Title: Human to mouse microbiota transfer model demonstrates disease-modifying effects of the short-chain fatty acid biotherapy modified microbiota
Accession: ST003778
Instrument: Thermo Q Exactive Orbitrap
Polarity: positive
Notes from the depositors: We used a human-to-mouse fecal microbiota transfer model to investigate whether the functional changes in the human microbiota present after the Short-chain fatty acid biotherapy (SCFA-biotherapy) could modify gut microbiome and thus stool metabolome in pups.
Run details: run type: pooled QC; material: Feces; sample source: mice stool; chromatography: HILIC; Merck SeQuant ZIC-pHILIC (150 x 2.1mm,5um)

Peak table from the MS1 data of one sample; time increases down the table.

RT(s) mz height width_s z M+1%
592 202.0717 1.7e6 14 - -
592 209.0927 1.6e6 17 - -
592 444.1873 1.4e6 17 - -
592 410.1575 1.3e6 21 - -
593 392.1818 3.8e6 18 - -
593 118.0653 1.4e6 18 - -
593 402.1754 1.1e6 15 - -
594 164.0745 3.2e6 13 - -
594 167.0377 2.9e6 33 - -
594 267.0969 1.5e6 34 - -
594 439.1731 1.0e6 28 - -
594 240.1091 1.0e6 13 - -
595 207.0799 1.5e6 17 - -
595 371.1456 1.4e6 66 - -
595 309.1075 1.4e6 33 - -
595 131.0494 1.4e6 18 - -
595 166.1010 1.4e6 10 - -
595 421.3068 1.2e6 25 - -
595 392.1569 1.1e6 14 - -
596 129.1049 3.5e6 14 - -
596 167.0825 2.7e6 14 - -
596 149.0601 2.2e6 15 - -
596 103.0542 1.8e6 15 - -
596 234.1533 1.5e6 11 - -
596 440.1734 1.0e6 7 - -
596 423.1791 1.0e6 5 - -
596 363.1551 1.0e6 22 - -
596 393.1848 1.0e6 5 - -
597 309.1810 3.9e6 17 - -
597 277.1171 2.8e6 22 - -
598 270.1096 3.8e6 17 - -
598 175.1233 3.5e6 15 - -
598 208.0833 2.2e6 25 - -
598 383.1813 2.0e6 21 - -
598 329.1339 1.8e6 27 - -
598 168.0923 1.5e6 14 - -
598 332.1705 1.4e6 22 - -
598 219.1136 1.2e6 13 - -
599 406.1499 3.0e6 15 - -
599 362.1441 1.4e6 76 - -
599 291.1197 1.1e6 19 - -
600 206.0664 3.8e6 15 - -
600 312.1102 3.8e6 25 - -
600 426.2239 2.9e6 21 - -
600 364.1587 1.4e6 34 - -
600 280.1044 1.2e6 52 - -
600 410.1314 1.1e6 13 - -
601 190.0982 4.1e6 14 - -
601 276.1081 2.6e6 68 - -
601 126.0663 2.3e6 13 - -
601 183.0770 2.3e6 41 - -
601 282.1337 2.2e6 32 - -
601 381.1659 2.1e6 40 - -
601 229.1437 1.8e6 11 - -
601 148.1124 1.8e6 12 - -
601 199.1082 1.7e6 18 - -
601 349.1395 1.4e6 6 - -
601 211.1336 1.3e6 11 - -
601 415.1707 1.2e6 10 - -
601 257.1248 1.2e6 12 - -
602 193.0977 1.4e6 23 - -
603 201.0959 2.1e6 18 - -
603 338.1237 1.5e6 41 - -
603 247.1545 1.4e6 10 - -
603 222.1131 1.2e6 33 - -
604 358.1631 2.9e6 41 - -
604 355.1499 1.6e6 94 - -
605 450.1611 3.6e6 20 1 28
605 129.0548 1.4e6 30 - -
605 338.2080 1.1e6 15 - -
605 238.0939 2.5e6 18 - -
605 230.9941 1.3e6 11 - -
605 198.1241 1.2e6 13 - -
605 300.1575 1.1e6 14 - -
606 245.1129 5.2e6 32 - -
606 304.1655 3.6e6 29 - -
606 195.0880 2.6e6 13 - -
606 294.1200 2.4e6 55 - -
606 335.0958 1.6e6 16 - -
607 224.1143 3.9e6 18 - -
607 186.1130 3.0e6 14 - -
607 200.1287 2.2e6 15 - -
607 137.0270 1.7e6 32 - -
608 541.3394 3.3e6 50 - -
608 337.1388 3.2e6 38 - -
608 291.1556 1.5e6 81 - -
609 331.1502 2.0e6 23 - -
609 282.0981 1.9e6 21 - -
609 279.1707 1.7e6 15 - -
609 341.1339 1.5e6 65 - -
609 319.1505 1.5e6 22 - -
609 172.1085 1.4e6 15 - -
609 354.1672 1.4e6 48 - -
609 247.0804 1.1e6 20 - -
610 260.1495 5.6e6 25 - -
610 307.1319 4.7e6 14 - -
610 243.0872 3.5e6 27 - -
610 260.1328 2.8e6 19 - -
610 317.1710 1.7e6 11 - -
610 233.0661 1.4e6 19 - -
610 415.1827 1.3e6 9 - -
610 251.1395 1.2e6 43 - -
611 281.1118 2.8e6 26 - -
611 159.0281 2.1e6 11 - -
611 138.0433 1.8e6 8 - -
611 268.0814 1.7e6 26 - -
611 160.0607 1.4e6 19 - -
611 362.1070 1.4e6 14 - -
611 256.1289 1.3e6 13 - -
611 387.1918 1.2e6 4 - -
612 364.1368 3.7e6 13 - -
612 306.1552 1.9e6 23 - -
612 266.1245 1.2e6 35 - -
612 352.1529 1.0e6 10 - -
613 114.0663 4.8e6 15 - -
613 229.1019 4.1e6 15 - -
613 542.3428 1.2e6 53 - -
613 370.1763 1.2e6 11 - -
615 401.1945 1.3e6 7 - -
615 206.0453 1.2e6 15 - -
615 204.0106 1.0e6 11 - -
615 208.0973 3.2e6 23 - -
615 245.1497 2.7e6 16 - -
615 350.1825 1.4e6 24 - -
615 457.2042 1.4e6 6 - -
615 113.0477 1.3e6 14 - -
616 222.0879 3.6e6 27 - -
616 431.1787 2.9e6 15 - -
616 218.0927 2.8e6 19 - -
616 277.1400 2.3e6 32 - -
616 226.1187 1.7e6 15 - -
616 219.0974 1.6e6 15 - -
616 491.2507 1.5e6 16 - -
616 269.1499 1.1e6 25 - -
616 184.1084 1.1e6 16 - -
617 328.1604 2.8e6 15 - -
617 258.1456 2.0e6 22 - -
617 250.0802 1.9e6 15 - -
617 375.1764 1.8e6 16 - -
617 565.1561 1.5e6 35 - -
617 216.1344 1.3e6 23 - -
617 255.1076 1.2e6 27 - -
617 385.1613 1.2e6 15 - -
617 110.0602 1.1e6 20 - -
618 274.0926 4.1e6 35 - -
618 406.1815 2.1e6 29 - -
618 447.2167 1.7e6 15 - -
618 377.1019 1.3e6 12 - -
618 197.1012 1.3e6 26 - -
618 285.1440 1.2e6 53 - -
618 268.1044 1.1e6 17 - -
618 572.1509 1.1e6 19 - -
618 359.1598 1.0e6 10 - -
619 199.0718 1.7e6 21 - -
619 453.1596 1.5e6 15 - -
620 178.0615 4.1e6 15 - -
620 335.1454 1.5e6 25 - -
620 196.0046 1.3e6 15 - -
621 223.0718 5.6e6 15 - -
621 465.1989 1.1e6 12 - -
622 115.0868 4.6e6 13 - -
622 192.1237 2.3e6 17 - -
622 204.0495 2.1e6 10 - -
622 209.1289 1.5e6 52 - -
622 291.1195 1.2e6 10 - -
622 352.1865 1.2e6 15 - -
622 372.1787 1.1e6 6 - -
622 423.1871 1.1e6 10 - -
622 264.0867 1.1e6 37 - -
622 366.2020 1.1e6 15 - -
622 382.1972 1.0e6 14 - -
623 212.1040 3.5e6 15 - -
623 305.1169 2.3e6 15 - -
623 218.0486 1.9e6 18 - -
623 243.6558 1.6e6 12 - -
623 157.0612 1.4e6 30 - -
623 266.1869 1.4e6 33 - -
623 294.0960 1.3e6 29 - -
623 178.1079 1.3e6 13 - -
623 266.1749 1.3e6 32 - -
623 227.1122 1.2e6 25 - -
623 308.1129 1.1e6 32 - -
624 167.5995 3.0e6 6 - -
624 181.0974 1.8e6 8 - -
624 306.1817 1.6e6 23 - -
624 165.0761 1.5e6 25 - -
624 366.1404 1.3e6 48 - -
624 174.0304 1.0e6 10 - -
625 309.1445 3.4e6 25 - -
625 398.1443 3.1e6 31 1 28
625 318.1669 2.6e6 18 - -
625 232.1297 2.2e6 55 - -
625 304.1201 1.4e6 22 - -
625 348.1454 1.1e6 19 - -
625 317.1340 1.0e6 19 - -
625 204.1133 2.9e6 19 - -
625 221.0926 2.0e6 42 - -
625 155.0454 2.0e6 12 - -
625 132.0849 1.5e6 9 - -
625 180.0658 1.5e6 32 - -
